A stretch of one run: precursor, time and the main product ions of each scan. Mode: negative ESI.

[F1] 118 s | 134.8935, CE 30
m/e       RA
===================
99.924    12
101.588   12
134.894   1000

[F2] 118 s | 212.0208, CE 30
m/e       RA
===================
92.049    283
136.043   213
141.000   279
146.097   467
148.112   1000
156.012   197

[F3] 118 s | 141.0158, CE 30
m/e       RA
===================
71.475    219
87.169    288
141.019   1000

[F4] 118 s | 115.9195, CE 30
m/e       RA
===================
89.013    681
99.925    147
115.919   1000

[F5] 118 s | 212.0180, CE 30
m/e       RA
===================
92.049    284
134.027   57
136.043   217
141.000   298
146.096   439
148.112   1000
156.012   191

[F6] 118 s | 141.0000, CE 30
m/e       RA
===================
101.639   1000

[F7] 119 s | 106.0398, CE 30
m/e       RA
===================
98.769    27
106.040   1000

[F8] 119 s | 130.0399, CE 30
m/e       RA
===================
73.634    103
89.013    458
110.009   114
130.040   1000

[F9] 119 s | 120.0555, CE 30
m/e       RA
===================
70.247    51
120.056   1000

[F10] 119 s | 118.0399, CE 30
m/e       RA
===================
84.981    104
91.029    539
96.083    109
100.925   632
115.046   105
118.040   1000

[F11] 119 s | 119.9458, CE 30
m/e       RA
===================
116.903   1000

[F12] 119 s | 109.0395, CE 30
m/e       RA
===================
82.029    508
109.040   1000

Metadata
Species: Homo sapiens
Acquired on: Thermo Q Exactive HF hybrid Orbitrap
Treatment: fatty acid supplementation
Genotype: wild type
Mass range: lowmz
Method: reversed phase C18, negative mode
Material: iPSC-derived cardiomyocytes
Time: 12 days
Study: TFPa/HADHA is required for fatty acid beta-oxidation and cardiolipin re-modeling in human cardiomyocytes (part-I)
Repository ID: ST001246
